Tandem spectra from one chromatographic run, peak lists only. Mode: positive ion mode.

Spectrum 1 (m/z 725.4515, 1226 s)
peak_list <- data.frame(m_z = c(81.068, 107.085, 109.069, 109.098, 119.082, 121.098, 123.116, 133.097, 135.114, 137.099, 151.155, 159.120, 161.131, 177.165, 179.146, 193.158, 199.144, 201.165, 205.157, 225.161, 227.173, 257.224, 259.209, 265.195, 267.209, 268.214, 275.233, 283.208, 285.219, 286.221, 301.214, 302.218, 303.230, 304.236, 305.229, 319.230),
  h = c(33, 28, 26, 28, 19, 28, 23, 37, 35, 29, 19, 24, 28, 21, 20, 19, 24, 27, 20, 30, 46, 43, 36, 21, 99, 22, 21, 28, 193, 43, 196, 38, 999, 184, 29, 31))

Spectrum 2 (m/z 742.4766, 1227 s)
peak_list <- data.frame(m_z = c(81.067, 93.064, 108.085, 109.063, 109.105, 118.084, 121.105, 137.130, 185.126, 189.161, 257.215, 259.209, 266.188, 267.205, 268.211, 285.223, 286.225, 301.215, 301.367, 302.214, 303.089, 303.231, 304.228, 305.239, 319.226, 405.231, 423.232, 687.368, 707.553, 724.515, 725.462, 726.439),
  h = c(22, 22, 23, 30, 26, 36, 21, 21, 21, 24, 35, 33, 24, 55, 22, 159, 26, 248, 22, 54, 22, 999, 198, 39, 37, 59, 82, 24, 27, 27, 54, 22))

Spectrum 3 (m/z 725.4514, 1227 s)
peak_list <- data.frame(m_z = c(95.083, 109.064, 121.099, 123.118, 133.102, 135.113, 145.102, 147.113, 149.129, 151.147, 153.126, 161.132, 163.108, 173.130, 175.148, 179.144, 187.148, 201.160, 221.155, 227.182, 241.198, 255.217, 257.223, 259.205, 267.210, 268.211, 275.237, 283.203, 285.221, 286.225, 301.215, 302.220, 303.230, 304.233, 305.240, 405.224),
  h = c(23, 31, 22, 23, 28, 33, 22, 26, 25, 19, 19, 44, 19, 22, 35, 28, 39, 21, 20, 35, 22, 20, 32, 30, 92, 23, 30, 40, 151, 29, 198, 57, 999, 269, 30, 19))

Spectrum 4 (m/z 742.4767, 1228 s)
peak_list <- data.frame(m_z = c(95.091, 118.082, 133.093, 135.114, 137.132, 147.115, 149.127, 149.163, 161.130, 179.143, 191.141, 199.147, 201.168, 207.139, 227.177, 257.218, 267.214, 268.223, 273.217, 275.232, 283.214, 285.221, 286.220, 301.216, 302.222, 303.230, 304.232, 305.254, 319.226, 405.227, 423.231, 547.591, 707.458, 708.438, 725.458, 726.465),
  h = c(14, 31, 19, 25, 18, 15, 18, 20, 18, 20, 15, 25, 15, 24, 39, 15, 86, 39, 15, 29, 17, 150, 18, 202, 49, 999, 304, 25, 18, 23, 40, 16, 19, 16, 44, 23))

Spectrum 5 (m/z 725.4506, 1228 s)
peak_list <- data.frame(m_z = c(81.069, 95.085, 107.086, 109.064, 109.100, 121.100, 123.117, 133.099, 135.115, 137.095, 149.131, 151.111, 159.115, 161.132, 175.149, 179.141, 187.150, 201.162, 205.159, 221.150, 227.177, 241.194, 255.216, 257.225, 267.207, 268.214, 273.221, 275.235, 283.203, 285.220, 286.222, 301.213, 302.218, 303.230, 304.234, 305.239),
  h = c(32, 25, 22, 16, 16, 28, 25, 18, 33, 23, 14, 22, 16, 23, 18, 39, 17, 15, 15, 19, 27, 20, 14, 31, 90, 15, 18, 24, 26, 187, 31, 211, 50, 999, 186, 25))

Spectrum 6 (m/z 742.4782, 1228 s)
peak_list <- data.frame(m_z = c(109.102, 118.088, 121.097, 125.094, 133.099, 135.119, 137.092, 151.111, 161.133, 173.120, 180.151, 187.147, 189.122, 207.142, 227.178, 257.225, 267.215, 268.217, 273.216, 275.236, 283.198, 285.220, 286.224, 301.215, 302.222, 303.230, 304.232, 305.241, 321.187, 405.222, 405.261, 406.233, 423.236, 725.452, 725.550, 726.474),
  h = c(17, 17, 18, 16, 18, 21, 18, 18, 25, 15, 20, 20, 20, 16, 23, 22, 63, 21, 20, 15, 15, 121, 31, 213, 71, 999, 241, 29, 16, 26, 27, 20, 36, 36, 17, 19))

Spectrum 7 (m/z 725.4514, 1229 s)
peak_list <- data.frame(m_z = c(81.071, 95.086, 107.084, 109.064, 121.101, 123.115, 133.099, 135.117, 137.096, 145.100, 147.117, 149.130, 159.116, 161.132, 163.147, 175.149, 179.142, 201.162, 225.163, 227.179, 241.194, 255.209, 257.230, 259.208, 267.209, 268.215, 275.237, 283.208, 285.220, 286.224, 301.215, 302.217, 303.230, 304.234, 305.239, 319.225),
  h = c(32, 19, 21, 30, 29, 27, 30, 36, 28, 19, 15, 22, 14, 30, 14, 14, 38, 15, 15, 36, 24, 15, 28, 20, 112, 19, 27, 22, 152, 31, 198, 45, 999, 219, 20, 18))

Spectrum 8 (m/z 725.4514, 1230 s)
peak_list <- data.frame(m_z = c(81.069, 95.086, 107.085, 109.065, 109.101, 121.100, 123.116, 133.100, 135.117, 137.096, 147.117, 149.132, 151.110, 161.133, 173.131, 175.147, 179.139, 185.126, 207.139, 227.177, 241.194, 257.226, 259.204, 267.208, 268.211, 273.218, 275.235, 283.205, 285.220, 286.219, 301.215, 302.217, 303.230, 304.235, 305.235, 405.219),
  h = c(36, 22, 22, 22, 25, 23, 23, 22, 30, 18, 18, 27, 19, 35, 21, 20, 34, 18, 17, 27, 18, 23, 27, 97, 24, 19, 31, 20, 166, 49, 198, 40, 999, 210, 24, 17))

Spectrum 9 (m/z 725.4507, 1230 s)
peak_list <- data.frame(m_z = c(81.068, 95.083, 107.085, 109.064, 109.100, 121.101, 123.116, 125.092, 133.102, 135.116, 137.096, 147.117, 149.131, 161.130, 173.131, 175.149, 179.141, 185.132, 187.149, 191.141, 207.140, 225.163, 227.180, 241.193, 257.226, 259.202, 267.210, 268.208, 275.233, 285.221, 286.223, 301.214, 302.217, 303.230, 304.235, 305.237),
  h = c(41, 22, 23, 22, 17, 20, 27, 16, 24, 25, 23, 18, 22, 41, 17, 22, 30, 17, 15, 18, 18, 18, 23, 18, 25, 23, 85, 18, 23, 184, 32, 187, 38, 999, 196, 21))

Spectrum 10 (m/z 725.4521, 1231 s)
peak_list <- data.frame(m_z = c(81.068, 95.086, 107.086, 109.064, 109.100, 121.101, 123.116, 133.102, 135.116, 137.097, 149.130, 151.111, 161.133, 173.133, 175.145, 179.141, 185.129, 187.147, 191.142, 199.149, 207.137, 241.190, 257.230, 259.205, 267.211, 268.214, 273.218, 283.206, 285.221, 286.222, 301.216, 302.217, 303.231, 304.233, 305.237, 405.220),
  h = c(27, 20, 19, 21, 18, 26, 27, 20, 30, 30, 20, 17, 34, 17, 23, 27, 16, 19, 21, 17, 18, 22, 26, 19, 80, 31, 21, 20, 155, 26, 211, 43, 999, 223, 25, 17))

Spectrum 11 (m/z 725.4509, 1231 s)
peak_list <- data.frame(m_z = c(81.069, 95.084, 107.085, 109.063, 109.102, 123.114, 133.101, 135.116, 137.096, 147.116, 149.132, 159.114, 161.130, 163.145, 173.132, 175.146, 179.143, 185.130, 199.148, 201.163, 227.177, 241.196, 257.222, 259.205, 267.210, 268.215, 273.218, 275.239, 283.204, 285.221, 286.224, 301.215, 302.216, 303.230, 304.236, 305.235),
  h = c(44, 25, 18, 27, 20, 26, 30, 28, 30, 19, 17, 16, 35, 16, 20, 25, 45, 18, 17, 22, 28, 17, 32, 23, 96, 17, 20, 21, 25, 164, 31, 217, 41, 999, 202, 16))

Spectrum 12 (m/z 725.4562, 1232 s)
peak_list <- data.frame(m_z = c(81.070, 95.085, 107.085, 109.066, 109.100, 121.100, 123.117, 133.101, 135.116, 137.095, 149.093, 149.132, 159.118, 161.131, 163.110, 173.130, 175.144, 179.143, 185.131, 199.149, 201.162, 227.177, 241.189, 257.225, 259.206, 267.209, 268.214, 273.225, 275.232, 283.204, 285.220, 286.227, 301.214, 302.218, 303.231, 304.233),
  h = c(26, 36, 26, 19, 23, 21, 23, 26, 30, 23, 16, 20, 16, 39, 16, 20, 17, 24, 16, 19, 14, 29, 24, 32, 31, 90, 24, 19, 24, 19, 205, 44, 219, 33, 999, 212))

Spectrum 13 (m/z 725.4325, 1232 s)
peak_list <- data.frame(m_z = c(81.070, 95.085, 107.084, 109.067, 109.100, 121.100, 123.080, 123.116, 133.099, 135.116, 137.095, 147.116, 151.113, 159.114, 161.132, 175.145, 179.144, 185.128, 199.147, 227.182, 241.194, 257.228, 259.202, 267.208, 268.210, 273.219, 275.236, 283.202, 285.219, 286.220, 301.214, 302.218, 303.231, 304.232, 305.235, 405.221),
  h = c(34, 20, 27, 19, 19, 32, 15, 27, 26, 30, 24, 17, 16, 16, 31, 19, 25, 19, 17, 23, 23, 24, 30, 107, 19, 25, 17, 15, 169, 37, 205, 37, 999, 214, 19, 17))

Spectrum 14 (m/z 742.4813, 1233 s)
peak_list <- data.frame(m_z = c(81.067, 109.101, 123.115, 133.104, 135.121, 137.099, 153.125, 161.134, 177.126, 191.140, 207.182, 215.176, 227.180, 239.175, 242.254, 257.230, 259.201, 267.212, 268.202, 273.224, 275.238, 283.206, 285.217, 286.234, 301.218, 302.221, 302.267, 303.231, 304.234, 305.234, 405.233, 423.239, 689.411, 707.509, 725.472, 726.469),
  h = c(17, 16, 14, 11, 17, 11, 21, 14, 16, 12, 11, 12, 15, 12, 11, 23, 22, 72, 19, 12, 17, 19, 99, 24, 129, 49, 16, 999, 160, 38, 20, 43, 11, 13, 26, 14))

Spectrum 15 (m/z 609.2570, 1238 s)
peak_list <- data.frame(m_z = c(531.234, 591.259, 591.331, 592.280, 609.266),
  h = c(38, 70, 40, 60, 999))

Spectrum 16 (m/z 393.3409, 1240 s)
peak_list <- data.frame(m_z = c(95.089, 121.102, 130.080, 149.135, 175.148, 187.145, 203.167, 255.200, 297.300, 376.256, 377.263),
  h = c(62, 52, 58, 143, 91, 55, 58, 64, 70, 999, 298))

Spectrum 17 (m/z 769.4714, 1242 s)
peak_list <- data.frame(m_z = c(86.073, 99.105, 111.079, 123.116, 183.123, 199.150, 245.188, 267.210, 268.210, 285.219, 303.230, 304.236, 305.239, 317.226, 327.250, 345.230, 363.284, 431.279, 467.246, 647.528),
  h = c(79, 61, 70, 82, 69, 75, 53, 102, 62, 243, 999, 284, 70, 61, 57, 75, 60, 60, 67, 79))

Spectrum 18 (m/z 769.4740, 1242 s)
peak_list <- data.frame(m_z = c(117.086, 127.133, 133.099, 137.105, 151.109, 161.129, 177.149, 189.155, 199.108, 203.181, 211.146, 228.174, 228.206, 236.137, 242.188, 243.206, 267.205, 285.215, 285.279, 303.229, 304.236, 305.233, 363.261, 447.217, 468.264, 751.544),
  h = c(50, 37, 40, 54, 44, 52, 47, 54, 45, 37, 42, 42, 43, 41, 38, 39, 94, 154, 43, 999, 223, 87, 71, 37, 40, 57))

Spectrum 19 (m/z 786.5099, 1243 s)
peak_list <- data.frame(m_z = c(71.048, 173.156, 173.929, 199.175, 241.181, 267.208, 285.225, 286.223, 301.217, 303.229, 303.356, 304.232, 304.282, 346.297, 363.250, 364.255, 467.269, 467.365, 769.492, 770.523),
  h = c(61, 64, 50, 72, 51, 82, 144, 49, 70, 999, 89, 337, 96, 55, 49, 50, 155, 51, 78, 66))

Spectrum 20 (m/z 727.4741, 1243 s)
peak_list <- data.frame(m_z = c(81.073, 93.071, 107.086, 133.102, 156.117, 161.130, 179.152, 227.199, 241.202, 267.212, 285.220, 301.217, 303.231, 304.235, 321.243, 321.285, 322.299, 353.188, 407.259, 425.251),
  h = c(47, 70, 80, 57, 48, 77, 57, 58, 67, 57, 172, 68, 999, 298, 241, 133, 66, 52, 59, 65))

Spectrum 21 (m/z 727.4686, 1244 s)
peak_list <- data.frame(m_z = c(81.067, 107.087, 133.106, 135.115, 149.129, 151.110, 159.096, 161.189, 163.153, 175.148, 187.141, 207.173, 227.176, 230.150, 241.189, 257.226, 259.208, 267.206, 275.229, 285.218, 285.281, 286.220, 287.238, 290.233, 301.213, 303.232, 304.234, 305.237, 321.243, 321.317, 322.236, 389.323, 407.236, 407.305, 601.185),
  h = c(38, 73, 47, 50, 83, 40, 36, 47, 50, 61, 39, 41, 79, 41, 69, 44, 41, 117, 90, 178, 55, 44, 51, 46, 132, 999, 378, 89, 133, 72, 101, 51, 68, 46, 37))

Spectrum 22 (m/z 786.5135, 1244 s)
peak_list <- data.frame(m_z = c(109.070, 133.098, 135.114, 149.119, 223.279, 265.180, 267.215, 285.223, 303.232, 304.230, 305.228, 359.263, 363.405, 413.254, 414.358, 427.289, 467.261, 623.449),
  h = c(66, 79, 92, 43, 61, 57, 49, 139, 999, 194, 79, 42, 48, 46, 49, 42, 172, 47))

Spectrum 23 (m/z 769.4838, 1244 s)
peak_list <- data.frame(m_z = c(81.065, 121.096, 123.114, 125.092, 133.100, 135.116, 161.134, 165.123, 171.118, 175.151, 179.140, 189.156, 197.134, 203.141, 228.177, 241.196, 259.221, 267.211, 268.218, 285.222, 285.262, 286.230, 303.231, 304.233, 304.300, 305.264, 327.233, 449.273, 467.277),
  h = c(64, 28, 33, 29, 37, 62, 68, 36, 51, 37, 43, 39, 27, 26, 28, 46, 31, 81, 31, 169, 92, 40, 999, 249, 36, 52, 51, 31, 51))

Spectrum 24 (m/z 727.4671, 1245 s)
peak_list <- data.frame(m_z = c(95.079, 109.065, 109.104, 131.085, 134.120, 135.108, 145.100, 151.104, 161.127, 171.112, 175.121, 179.150, 187.158, 201.229, 211.136, 228.178, 244.210, 257.243, 265.217, 267.210, 268.212, 271.222, 285.218, 286.225, 287.240, 302.256, 303.231, 304.230, 305.230, 321.236, 322.246, 407.237, 408.247, 629.480, 709.492, 710.466),
  h = c(33, 26, 37, 33, 26, 30, 31, 42, 39, 26, 35, 35, 30, 31, 37, 31, 30, 30, 28, 64, 57, 30, 214, 69, 42, 27, 999, 197, 38, 267, 31, 66, 40, 26, 43, 26))

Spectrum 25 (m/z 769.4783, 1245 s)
peak_list <- data.frame(m_z = c(69.080, 99.085, 107.086, 119.112, 131.093, 132.086, 135.113, 137.096, 161.117, 173.124, 175.151, 193.115, 227.173, 257.221, 267.216, 268.203, 275.243, 276.251, 285.221, 285.280, 286.219, 301.221, 303.228, 304.235, 305.231, 313.241, 321.233, 327.231, 345.239, 363.255, 449.230, 467.235),
  h = c(49, 34, 45, 38, 50, 37, 73, 43, 42, 66, 38, 38, 40, 29, 56, 30, 44, 28, 164, 31, 44, 37, 999, 319, 32, 32, 28, 41, 33, 39, 46, 36))

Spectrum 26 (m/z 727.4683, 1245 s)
peak_list <- data.frame(m_z = c(81.069, 109.063, 109.096, 115.036, 121.101, 135.116, 145.098, 146.111, 149.093, 161.131, 179.137, 195.166, 203.186, 203.242, 215.168, 223.183, 225.169, 227.181, 257.235, 267.205, 285.221, 286.219, 287.265, 299.215, 301.215, 303.232, 304.234, 304.298, 305.265, 321.238, 322.237, 390.220, 407.242, 709.476, 710.454, 711.387),
  h = c(69, 35, 35, 52, 34, 60, 41, 45, 38, 37, 43, 35, 40, 37, 43, 41, 39, 52, 57, 55, 242, 49, 60, 37, 59, 999, 325, 71, 54, 238, 147, 46, 117, 48, 38, 45))

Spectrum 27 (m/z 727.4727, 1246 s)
peak_list <- data.frame(m_z = c(95.082, 97.066, 135.115, 137.098, 173.136, 175.141, 187.159, 211.145, 215.139, 221.154, 225.163, 229.157, 233.157, 234.252, 243.214, 267.212, 283.254, 285.219, 286.213, 287.237, 288.246, 299.235, 303.229, 304.232, 304.334, 305.219, 321.239, 322.241, 407.242, 407.306, 408.251, 673.567, 691.504, 707.467, 710.450),
  h = c(39, 27, 38, 41, 46, 62, 29, 31, 28, 29, 30, 36, 29, 30, 30, 64, 28, 150, 87, 28, 34, 27, 999, 269, 51, 34, 222, 37, 73, 50, 37, 37, 43, 30, 33))

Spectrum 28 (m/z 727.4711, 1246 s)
peak_list <- data.frame(m_z = c(107.082, 109.101, 123.079, 129.102, 133.100, 161.129, 163.114, 165.095, 175.149, 179.138, 187.155, 202.208, 227.192, 259.202, 267.208, 285.221, 286.211, 297.824, 301.206, 303.229, 304.234, 305.233, 321.244, 322.250, 380.291, 391.320, 407.237, 407.330, 525.313, 621.497, 709.451),
  h = c(33, 28, 28, 32, 31, 57, 35, 29, 44, 34, 32, 27, 37, 27, 116, 130, 37, 35, 54, 999, 207, 35, 216, 46, 30, 37, 34, 38, 33, 41, 38))

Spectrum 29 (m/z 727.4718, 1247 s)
peak_list <- data.frame(m_z = c(71.048, 111.115, 125.095, 133.106, 135.114, 137.097, 147.124, 149.130, 151.147, 159.129, 161.129, 173.130, 175.151, 201.168, 241.189, 257.224, 267.209, 270.227, 275.228, 285.224, 286.214, 287.235, 301.218, 303.230, 304.236, 305.235, 321.241, 322.241, 345.220, 407.237, 408.246),
  h = c(46, 34, 31, 50, 51, 34, 41, 46, 75, 45, 58, 40, 40, 56, 58, 50, 120, 34, 43, 189, 80, 41, 38, 999, 190, 68, 223, 92, 34, 42, 66))

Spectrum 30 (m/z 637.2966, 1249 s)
peak_list <- data.frame(m_z = c(162.082, 254.230, 359.227, 393.089, 525.191, 581.238, 582.245, 582.454, 583.219, 583.303, 637.299),
  h = c(34, 33, 45, 98, 72, 713, 242, 37, 52, 46, 999))

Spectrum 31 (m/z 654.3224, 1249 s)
peak_list <- data.frame(m_z = c(525.156, 581.236, 582.235, 637.302, 638.306, 638.484, 639.316, 640.320),
  h = c(27, 224, 115, 999, 394, 45, 51, 25))

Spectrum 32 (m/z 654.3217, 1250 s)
peak_list <- data.frame(m_z = c(104.060, 267.197, 525.233, 526.223, 529.255, 581.244, 581.620, 582.241, 637.298, 637.517, 638.169, 638.302, 639.290, 640.310),
  h = c(25, 25, 32, 24, 23, 173, 25, 70, 999, 35, 25, 444, 93, 34))

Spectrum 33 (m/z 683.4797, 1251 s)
peak_list <- data.frame(m_z = c(109.094, 115.077, 121.105, 127.111, 161.135, 203.115, 227.170, 241.191, 257.226, 259.208, 267.212, 269.240, 285.223, 301.217, 303.232, 304.236, 315.208, 363.243, 365.285, 382.379, 666.466),
  h = c(39, 70, 48, 75, 68, 44, 39, 78, 62, 62, 167, 75, 171, 56, 999, 235, 49, 42, 44, 45, 37))

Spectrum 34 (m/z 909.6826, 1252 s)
peak_list <- data.frame(m_z = c(163.148, 175.148, 177.160, 189.162, 201.149, 203.179, 205.158, 241.211, 245.189, 249.179, 249.221, 250.182, 363.304, 391.330, 409.342, 410.346, 411.355, 437.340, 438.345, 439.340, 455.348, 455.508, 456.353, 457.363, 457.452, 505.883, 663.992, 909.683),
  h = c(35, 36, 40, 33, 32, 43, 175, 35, 31, 102, 39, 38, 31, 38, 757, 379, 41, 465, 128, 27, 999, 51, 446, 58, 42, 31, 30, 30))

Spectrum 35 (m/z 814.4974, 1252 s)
peak_list <- data.frame(m_z = c(79.056, 133.100, 151.146, 153.120, 199.163, 201.156, 203.146, 230.191, 241.202, 267.206, 269.223, 285.222, 287.231, 288.242, 301.214, 303.231, 304.232, 353.278, 391.247, 392.247, 393.250, 407.244, 495.254, 589.565, 797.474, 798.431, 798.517),
  h = c(27, 28, 28, 36, 28, 30, 35, 27, 40, 34, 158, 104, 353, 71, 32, 742, 225, 28, 999, 271, 29, 146, 33, 29, 55, 44, 41))

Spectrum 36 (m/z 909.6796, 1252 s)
peak_list <- data.frame(m_z = c(109.093, 177.167, 187.147, 191.194, 201.166, 203.180, 205.155, 206.177, 249.183, 261.182, 329.240, 330.233, 391.331, 409.344, 410.349, 411.360, 411.423, 412.356, 437.340, 438.338, 455.348, 456.357, 457.360),
  h = c(20, 40, 20, 18, 17, 65, 88, 21, 63, 17, 17, 20, 23, 838, 241, 51, 33, 32, 363, 159, 999, 374, 37))

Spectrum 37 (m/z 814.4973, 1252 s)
peak_list <- data.frame(m_z = c(121.101, 123.118, 133.122, 149.127, 175.152, 179.141, 191.188, 207.104, 241.236, 259.193, 267.225, 269.224, 270.223, 270.277, 273.221, 275.234, 285.228, 287.237, 288.239, 289.254, 290.329, 303.230, 304.232, 335.344, 373.242, 391.245, 392.249, 392.350, 393.247, 405.241, 407.239, 408.248, 629.441, 797.481, 797.610, 798.469),
  h = c(27, 37, 24, 24, 29, 28, 29, 30, 41, 25, 50, 219, 40, 32, 30, 25, 80, 558, 100, 27, 28, 639, 199, 31, 35, 999, 254, 46, 26, 30, 155, 44, 30, 62, 38, 59))

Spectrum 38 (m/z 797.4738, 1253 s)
peak_list <- data.frame(m_z = c(107.085, 109.090, 125.099, 133.098, 135.113, 145.102, 147.113, 151.117, 151.142, 153.126, 161.132, 175.148, 185.143, 187.147, 203.174, 211.148, 217.150, 225.146, 227.169, 229.216, 241.205, 259.207, 267.205, 267.263, 269.222, 270.224, 285.215, 287.238, 288.239, 303.229, 304.228, 391.247, 392.251, 407.241, 635.436, 780.431),
  h = c(37, 29, 39, 35, 59, 67, 58, 29, 42, 53, 58, 59, 40, 46, 30, 50, 28, 43, 72, 50, 34, 47, 91, 44, 280, 28, 131, 358, 133, 999, 185, 387, 125, 80, 28, 28))

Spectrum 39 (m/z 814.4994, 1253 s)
peak_list <- data.frame(m_z = c(81.069, 95.086, 107.081, 109.099, 131.081, 133.103, 159.117, 173.131, 185.132, 229.194, 243.199, 267.214, 267.253, 269.228, 270.223, 285.221, 287.233, 287.346, 288.241, 288.313, 301.220, 303.230, 304.233, 305.232, 373.235, 391.244, 391.386, 392.253, 393.254, 407.242, 408.260, 495.255, 694.480, 797.485, 798.487, 799.480),
  h = c(17, 24, 16, 27, 20, 15, 19, 15, 18, 15, 16, 19, 19, 150, 34, 23, 328, 20, 58, 15, 15, 493, 133, 17, 33, 999, 20, 146, 30, 94, 31, 16, 20, 63, 28, 19))

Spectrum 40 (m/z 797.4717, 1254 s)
peak_list <- data.frame(m_z = c(71.082, 81.069, 83.083, 121.099, 123.118, 125.091, 131.154, 132.091, 133.101, 135.117, 147.119, 151.110, 151.168, 161.134, 175.147, 176.180, 185.129, 191.160, 213.163, 227.194, 228.184, 237.090, 241.190, 257.231, 267.210, 269.229, 270.226, 285.222, 287.231, 288.240, 303.233, 304.236, 305.237, 391.243, 392.261, 407.237),
  h = c(33, 39, 43, 36, 51, 38, 34, 48, 66, 60, 58, 47, 35, 68, 36, 41, 37, 33, 69, 55, 52, 42, 34, 36, 132, 146, 80, 193, 535, 257, 999, 225, 64, 655, 205, 45))

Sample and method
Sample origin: Eremophila platycalyx
Mass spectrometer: micrOTOF-Q II
Material: leaf extract
Setting: eremean
Phylogenetic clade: h11
Project: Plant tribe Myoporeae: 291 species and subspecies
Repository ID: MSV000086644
